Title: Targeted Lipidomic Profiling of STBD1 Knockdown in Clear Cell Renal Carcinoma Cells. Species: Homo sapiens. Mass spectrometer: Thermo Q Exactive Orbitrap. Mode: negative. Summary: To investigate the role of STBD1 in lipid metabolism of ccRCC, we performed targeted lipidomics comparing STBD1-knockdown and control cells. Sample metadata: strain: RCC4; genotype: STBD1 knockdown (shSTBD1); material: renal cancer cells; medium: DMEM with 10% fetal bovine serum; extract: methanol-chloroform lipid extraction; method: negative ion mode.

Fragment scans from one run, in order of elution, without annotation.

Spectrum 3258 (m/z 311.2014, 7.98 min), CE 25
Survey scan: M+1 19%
311.1994[100%] / 217.1078[6%] / 174.9553[60%] / 149.0965[20%] / 105.9585[6%] / 96.8914[6%]

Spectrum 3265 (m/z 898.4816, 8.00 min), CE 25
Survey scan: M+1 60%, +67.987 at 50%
830.5009[6%] / 762.5057[67%] / 478.2949[12%] / 423.0023[6%] / 369.7030[5%] / 301.2173[100%] / 284.7171[5%] / 281.2492[44%] / 257.2276[15%] / 249.1149[6%] / 224.9681[5%] / 203.1807[6%] / 147.0331[5%] / 112.9839[24%] / 92.9257[7%]

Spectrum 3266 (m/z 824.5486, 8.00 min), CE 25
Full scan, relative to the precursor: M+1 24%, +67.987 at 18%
764.5228[47%] / 744.9605[17%] / 521.1920[15%] / 503.4552[20%] / 480.3182[16%] / 301.2177[100%] / 294.8303[15%] / 283.2654[16%] / 269.1313[16%] / 255.2327[42%] / 95.0513[14%]

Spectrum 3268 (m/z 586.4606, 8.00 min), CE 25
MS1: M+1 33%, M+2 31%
436.7271[71%] / 431.7332[76%] / 327.0474[75%] / 222.9469[100%] / 184.7965[79%] / 180.0869[75%] / 92.9428[90%]

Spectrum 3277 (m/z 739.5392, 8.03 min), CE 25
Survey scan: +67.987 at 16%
739.5425[58%] / 697.9510[9%] / 689.5497[30%] / 687.5413[76%] / 577.6542[11%] / 287.2859[100%] / 241.2178[30%] / 179.9852[7%] / 168.0426[23%] / 131.9879[8%] / 78.9569[12%]

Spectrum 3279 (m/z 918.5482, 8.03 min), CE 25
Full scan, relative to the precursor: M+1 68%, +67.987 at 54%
379.8705[6%] / 329.8020[5%] / 288.2858[5%] / 180.0793[5%] / 112.9842[100%]

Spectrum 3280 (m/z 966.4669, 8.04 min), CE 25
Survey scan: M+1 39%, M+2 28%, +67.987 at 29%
867.3336[28%] / 762.5014[69%] / 663.0797[29%] / 581.2888[34%] / 468.1274[27%] / 444.8451[27%] / 347.0359[26%] / 320.9268[28%] / 301.2165[100%] / 125.0759[28%] / 112.9842[57%] / 104.9521[56%]

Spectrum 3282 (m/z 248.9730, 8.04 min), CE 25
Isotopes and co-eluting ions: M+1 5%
248.9731[100%] / 112.9844[1%]

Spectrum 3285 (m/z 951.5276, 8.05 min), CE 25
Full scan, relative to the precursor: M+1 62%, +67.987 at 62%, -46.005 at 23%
828.2576[2%] / 687.5483[2%] / 544.7257[2%] / 325.1855[2%] / 248.9601[4%] / 180.9725[9%] / 112.9843[100%]

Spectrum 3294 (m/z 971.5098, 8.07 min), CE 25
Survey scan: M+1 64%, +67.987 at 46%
969.8030[12%] / 960.8697[12%] / 835.5353[100%] / 571.3432[11%] / 530.9326[14%] / 326.3584[10%] / 255.2336[24%] / 241.0109[16%] / 210.0322[12%]

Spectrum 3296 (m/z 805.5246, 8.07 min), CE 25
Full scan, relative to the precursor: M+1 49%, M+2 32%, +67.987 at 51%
800.1461[4%] / 740.8009[4%] / 687.5464[20%] / 292.9702[4%] / 230.0965[4%] / 172.1999[3%] / 148.9025[4%] / 106.0857[3%] / 102.9555[100%]

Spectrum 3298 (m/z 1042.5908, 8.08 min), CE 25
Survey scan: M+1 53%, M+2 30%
860.6086[16%] / 643.1536[5%] / 494.7342[5%] / 475.2512[5%] / 430.7459[5%] / 387.9661[5%] / 320.3913[5%] / 112.9843[100%] / 108.9875[4%] / 92.9716[6%]

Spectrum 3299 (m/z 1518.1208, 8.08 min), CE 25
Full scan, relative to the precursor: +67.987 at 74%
849.9686[4%] / 752.0391[4%] / 687.5443[36%] / 236.2961[4%] / 206.8542[5%] / 145.9917[3%] / 115.7413[3%] / 112.9844[100%] / 97.4761[18%]

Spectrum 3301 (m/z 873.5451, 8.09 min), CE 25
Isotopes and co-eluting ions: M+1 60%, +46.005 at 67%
873.5501[81%] / 687.5424[22%] / 586.8190[7%] / 405.2417[10%] / 346.8523[7%] / 342.0803[7%] / 305.2472[11%] / 293.2487[18%] / 281.2487[15%] / 269.2488[14%] / 259.0232[6%] / 241.0117[24%] / 223.0019[9%] / 178.0706[7%] / 170.9437[10%] / 112.9844[16%] / 102.9555[100%]

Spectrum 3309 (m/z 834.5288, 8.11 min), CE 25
834.5318[9%] / 747.4961[38%] / 646.2164[2%] / 489.0085[2%] / 463.2227[6%] / 437.2676[25%] / 419.2574[68%] / 327.2333[17%] / 283.2646[100%] / 152.9950[51%] / 96.9677[5%] / 83.0566[3%] / 78.9576[19%]

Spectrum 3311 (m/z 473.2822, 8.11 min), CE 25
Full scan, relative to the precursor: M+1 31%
473.2822[100%] / 446.6388[1%] / 311.2007[1%] / 230.1429[2%] / 191.5894[1%] / 97.4803[10%] / 87.7962[1%] / 85.4610[1%] / 76.7566[1%]

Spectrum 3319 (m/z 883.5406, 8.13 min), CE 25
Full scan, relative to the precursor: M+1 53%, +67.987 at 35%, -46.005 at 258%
687.5454[10%] / 488.1313[2%] / 282.9883[2%] / 263.1081[2%] / 180.9724[7%] / 112.9843[100%]

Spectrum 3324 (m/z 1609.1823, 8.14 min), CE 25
1115.8069[23%] / 688.5460[97%] / 687.5442[100%] / 412.1715[24%] / 280.6732[21%] / 120.9910[25%] / 97.4789[26%] / 90.2577[23%]

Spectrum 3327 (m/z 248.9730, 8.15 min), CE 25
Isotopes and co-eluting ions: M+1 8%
248.9731[100%] / 112.9843[1%]

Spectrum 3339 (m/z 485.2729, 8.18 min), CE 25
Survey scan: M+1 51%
485.2728[32%] / 432.2990[2%] / 116.9273[100%] / 115.9194[70%] / 100.9323[25%] / 99.9241[3%]

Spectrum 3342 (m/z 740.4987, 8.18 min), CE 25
690.5090[12%] / 688.5483[4%] / 469.2579[3%] / 377.2106[4%] / 288.2925[100%] / 255.2327[21%] / 241.2172[37%] / 227.2014[23%] / 152.9948[8%]

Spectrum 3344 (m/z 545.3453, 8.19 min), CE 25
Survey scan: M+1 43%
545.3478[42%] / 471.3441[25%] / 317.0624[10%] / 306.1235[10%] / 160.8917[100%] / 159.8934[14%] / 155.8717[10%] / 105.0156[22%] / 87.0047[17%]

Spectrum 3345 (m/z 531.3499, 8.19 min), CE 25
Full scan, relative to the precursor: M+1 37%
531.3503[100%] / 371.0292[20%] / 166.2105[20%] / 162.8922[33%] / 115.9196[26%] / 99.9240[39%]

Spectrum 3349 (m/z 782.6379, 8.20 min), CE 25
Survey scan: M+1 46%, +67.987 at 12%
722.6165[100%] / 168.0423[20%] / 78.9576[6%]

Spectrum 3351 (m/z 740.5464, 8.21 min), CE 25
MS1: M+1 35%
740.5456[45%] / 690.5078[21%] / 688.5443[4%] / 469.2577[2%] / 451.2473[3%] / 377.2090[5%] / 288.2926[100%] / 288.2596[3%] / 287.2851[3%] / 277.2169[2%] / 255.2327[28%] / 241.2168[34%] / 227.2011[32%] / 187.1636[2%] / 152.9950[7%]

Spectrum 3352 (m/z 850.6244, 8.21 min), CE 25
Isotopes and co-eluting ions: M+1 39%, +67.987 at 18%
790.5335[6%] / 722.6178[12%] / 327.2335[11%] / 283.2435[3%] / 255.2333[12%] / 112.9844[100%]

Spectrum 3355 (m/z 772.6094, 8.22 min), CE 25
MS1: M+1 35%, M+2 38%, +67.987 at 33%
722.6171[100%] / 168.0423[19%] / 116.9556[2%] / 78.9571[6%]

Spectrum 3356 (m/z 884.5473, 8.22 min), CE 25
408.4592[23%] / 344.6690[24%] / 176.8856[27%] / 112.9842[100%] / 84.9147[22%]

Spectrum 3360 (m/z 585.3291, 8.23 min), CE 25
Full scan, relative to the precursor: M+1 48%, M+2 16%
159.0838[100%] / 97.4769[3%]

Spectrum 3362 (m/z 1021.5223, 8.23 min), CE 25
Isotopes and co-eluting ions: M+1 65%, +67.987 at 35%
987.6177[5%] / 885.5509[100%] / 671.2417[5%] / 625.6706[5%] / 581.3087[18%] / 543.5177[4%] / 486.9375[5%] / 419.2565[15%] / 385.1374[4%] / 303.2339[22%] / 283.2647[20%] / 241.0111[24%] / 157.1496[5%] / 152.9954[8%] / 108.0557[4%] / 78.9569[4%]

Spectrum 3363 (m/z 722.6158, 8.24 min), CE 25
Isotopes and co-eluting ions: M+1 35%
722.6165[100%] / 636.9514[1%] / 490.7126[1%] / 373.9172[1%] / 168.0423[37%] / 87.1030[1%] / 83.1102[1%] / 78.9575[12%]

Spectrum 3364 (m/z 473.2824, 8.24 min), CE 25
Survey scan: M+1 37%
473.2824[100%] / 434.1906[3%] / 387.6657[3%] / 366.4532[3%] / 224.7409[3%] / 198.0656[2%] / 87.0599[2%]

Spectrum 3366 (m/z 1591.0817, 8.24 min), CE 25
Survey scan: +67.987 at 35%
885.5507[100%] / 617.4084[8%] / 441.7642[8%] / 419.2559[10%] / 416.1282[9%] / 390.3740[8%] / 308.3155[11%] / 303.2335[21%] / 283.2633[21%] / 277.9900[11%] / 258.7239[8%] / 241.0113[26%] / 203.3699[8%] / 178.1489[8%] / 170.6864[8%] / 112.9841[9%] / 83.9382[7%]

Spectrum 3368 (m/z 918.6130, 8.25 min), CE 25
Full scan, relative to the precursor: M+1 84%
722.6182[10%] / 580.9840[4%] / 580.9066[5%] / 338.6920[2%] / 180.9724[6%] / 138.9077[2%] / 112.9843[100%]

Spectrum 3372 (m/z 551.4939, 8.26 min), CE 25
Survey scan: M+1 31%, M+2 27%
408.4547[25%] / 389.2037[24%] / 331.5257[25%] / 111.5144[23%] / 103.1013[27%] / 97.4816[100%] / 97.4747[77%] / 87.5942[25%]

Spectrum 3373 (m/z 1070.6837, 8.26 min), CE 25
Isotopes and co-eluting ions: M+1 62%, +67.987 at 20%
1024.6768[100%] / 700.5735[48%] / 595.1741[8%] / 553.5852[8%] / 538.5201[23%] / 530.0699[10%] / 510.5136[8%] / 425.9453[8%] / 353.9828[8%] / 267.7837[8%] / 263.0754[13%] / 243.2342[8%] / 221.0658[36%] / 179.0552[61%] / 163.2108[8%] / 161.0442[44%] / 143.0340[29%] / 119.0336[17%] / 113.0230[19%] / 101.0230[38%] / 89.0229[56%]

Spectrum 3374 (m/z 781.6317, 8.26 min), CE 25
721.6102[100%] / 721.4809[4%] / 555.6437[2%] / 553.0305[2%] / 401.6826[2%] / 393.4807[2%] / 168.0422[17%] / 78.9572[4%]

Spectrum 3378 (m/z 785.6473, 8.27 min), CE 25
725.6273[100%] / 724.6191[16%] / 723.6262[7%] / 484.6744[6%] / 429.2824[7%] / 425.0071[6%] / 356.2558[7%] / 168.0428[13%] / 159.9807[5%] / 129.0984[5%] / 78.9574[6%]

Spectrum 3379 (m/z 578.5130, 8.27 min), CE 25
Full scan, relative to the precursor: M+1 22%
249.4003[100%] / 105.5037[87%] / 101.8721[95%] / 97.0461[96%] / 80.3186[90%]

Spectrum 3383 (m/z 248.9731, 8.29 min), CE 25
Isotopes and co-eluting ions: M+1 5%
249.0267[1%] / 249.0159[1%] / 248.9731[100%] / 248.9194[1%]

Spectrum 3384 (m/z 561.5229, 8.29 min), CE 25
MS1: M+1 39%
515.5172[100%] / 398.6894[14%] / 174.0281[16%] / 166.6717[12%] / 97.4774[68%]

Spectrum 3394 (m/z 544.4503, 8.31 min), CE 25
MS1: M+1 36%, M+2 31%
396.7400[36%] / 148.3158[34%] / 144.4300[34%] / 128.8799[36%] / 97.4816[100%] / 97.4748[94%] / 84.4335[37%]

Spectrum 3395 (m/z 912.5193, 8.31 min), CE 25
582.3115[5%] / 581.3053[4%] / 420.2615[5%] / 419.2570[6%] / 330.2517[8%] / 329.2486[11%] / 297.0381[3%] / 284.2680[8%] / 283.2643[15%] / 242.0161[2%] / 241.0117[24%] / 223.0008[6%] / 180.9722[6%] / 174.9557[4%] / 152.9945[7%] / 112.9843[100%] / 78.9572[5%]

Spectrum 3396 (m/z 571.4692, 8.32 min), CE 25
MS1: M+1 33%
185.6273[21%] / 127.7718[18%] / 116.6979[18%] / 109.7088[19%] / 107.3864[19%] / 97.4766[100%]

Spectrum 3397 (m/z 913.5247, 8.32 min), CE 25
688.1049[3%] / 489.5856[3%] / 451.7591[2%] / 420.2606[3%] / 330.2527[3%] / 306.3675[2%] / 285.2683[3%] / 284.2684[4%] / 283.2648[5%] / 241.0118[8%] / 240.0244[2%] / 223.0022[2%] / 180.9723[2%] / 152.9945[2%] / 113.9880[2%] / 112.9844[100%]

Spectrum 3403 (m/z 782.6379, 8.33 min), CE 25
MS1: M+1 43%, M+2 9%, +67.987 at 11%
722.6166[100%] / 168.0423[18%] / 78.9575[5%]

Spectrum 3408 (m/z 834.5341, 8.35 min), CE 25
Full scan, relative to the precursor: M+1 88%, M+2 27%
834.5323[8%] / 828.5274[4%] / 774.5388[5%] / 747.4982[40%] / 598.8343[4%] / 481.3283[4%] / 463.2249[8%] / 437.2679[26%] / 419.2565[60%] / 327.2325[12%] / 301.2176[9%] / 283.2646[100%] / 283.2345[6%] / 272.3029[4%] / 257.2286[5%] / 152.9948[63%] / 121.0324[4%] / 102.9555[84%] / 96.9677[7%] / 96.9588[5%] / 78.9569[17%]

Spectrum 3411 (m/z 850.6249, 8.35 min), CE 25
790.5404[16%] / 782.4973[26%] / 722.6164[13%] / 544.2652[6%] / 518.2580[5%] / 479.3055[6%] / 417.7547[5%] / 327.2332[19%] / 283.2447[8%] / 281.2476[8%] / 255.2327[29%] / 135.0265[5%] / 120.8764[5%] / 112.9843[100%] / 93.9635[4%]

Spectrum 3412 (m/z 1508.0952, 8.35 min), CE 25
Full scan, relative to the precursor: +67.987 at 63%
717.5239[60%] / 716.5192[89%] / 587.2991[15%] / 581.1351[27%] / 581.0522[30%] / 472.4709[14%] / 281.2484[50%] / 275.0251[15%] / 256.2344[20%] / 255.2317[46%] / 254.2210[17%] / 253.2167[100%] / 232.9704[14%] / 227.2019[36%] / 195.7960[15%] / 176.9015[14%] / 158.2051[15%] / 116.3113[14%] / 91.2853[16%] / 83.6568[15%] / 79.6151[18%] / 79.3572[17%]

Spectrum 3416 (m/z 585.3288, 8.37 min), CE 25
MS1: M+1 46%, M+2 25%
203.7032[6%] / 159.0837[100%] / 135.6296[6%] / 118.2022[6%] / 106.5513[5%] / 97.4801[25%]

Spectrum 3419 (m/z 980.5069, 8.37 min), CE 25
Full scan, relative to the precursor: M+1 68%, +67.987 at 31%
912.5605[7%] / 841.0034[5%] / 745.0711[5%] / 299.3244[5%] / 180.9724[8%] / 164.0129[4%] / 112.9844[100%] / 112.9352[4%]

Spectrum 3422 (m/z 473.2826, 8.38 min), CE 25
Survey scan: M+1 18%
473.2830[100%] / 391.0438[6%] / 235.1447[5%] / 192.1265[6%]

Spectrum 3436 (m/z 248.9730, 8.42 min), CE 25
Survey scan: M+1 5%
249.0267[1%] / 249.0159[1%] / 248.9731[100%] / 248.9196[1%]

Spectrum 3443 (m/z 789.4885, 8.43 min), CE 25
721.4989[46%] / 702.5027[3%] / 479.2957[11%] / 478.2937[13%] / 460.2839[4%] / 437.2884[11%] / 436.2851[9%] / 328.2363[78%] / 327.2330[86%] / 302.2210[47%] / 301.2175[55%] / 284.2466[32%] / 283.2428[39%] / 282.2520[72%] / 281.2485[100%] / 258.2310[8%] / 257.2274[11%] / 230.1985[5%] / 229.1953[12%] / 196.0377[9%] / 140.0108[17%] / 78.9577[5%]

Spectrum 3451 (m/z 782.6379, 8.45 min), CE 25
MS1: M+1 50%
722.6164[100%] / 283.2621[2%] / 255.2325[2%] / 168.0423[20%] / 152.9953[3%] / 78.9570[5%]

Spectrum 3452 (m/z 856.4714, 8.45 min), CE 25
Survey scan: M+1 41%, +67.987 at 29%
788.5219[51%] / 737.8182[7%] / 720.4965[84%] / 534.9545[6%] / 478.2961[13%] / 469.1219[6%] / 446.8496[8%] / 436.2830[15%] / 327.2334[76%] / 301.2171[100%] / 283.2430[23%] / 281.2491[66%] / 257.2278[24%] / 229.1972[8%] / 156.9796[9%] / 113.9246[13%] / 112.9838[9%] / 96.9676[8%] / 80.0565[6%]

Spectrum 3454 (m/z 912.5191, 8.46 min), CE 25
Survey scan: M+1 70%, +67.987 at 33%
791.5854[3%] / 696.0328[4%] / 583.6756[3%] / 499.9931[3%] / 474.2076[3%] / 180.9723[6%] / 149.1744[3%] / 112.9844[100%]

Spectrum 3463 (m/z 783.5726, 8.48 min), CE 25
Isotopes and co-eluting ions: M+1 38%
723.6211[100%] / 698.5621[27%] / 685.6694[5%] / 685.3998[5%] / 538.6371[5%] / 536.5046[34%] / 532.4868[4%] / 489.2670[4%] / 391.3542[4%] / 304.8168[5%] / 274.2768[7%] / 226.0856[4%] / 168.0424[15%] / 119.9995[5%] / 119.0335[7%] / 101.0227[10%] / 95.0126[4%] / 89.0223[13%] / 84.0077[35%] / 83.0229[13%] / 80.9148[6%] / 78.9572[4%]

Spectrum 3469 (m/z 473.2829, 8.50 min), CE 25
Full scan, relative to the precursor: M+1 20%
473.2821[100%] / 423.6997[4%] / 214.9790[3%] / 151.1940[3%] / 113.8613[4%]

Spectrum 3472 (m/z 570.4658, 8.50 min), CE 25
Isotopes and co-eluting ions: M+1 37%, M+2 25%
250.7864[88%] / 230.0653[100%] / 198.0099[96%] / 106.8995[81%]
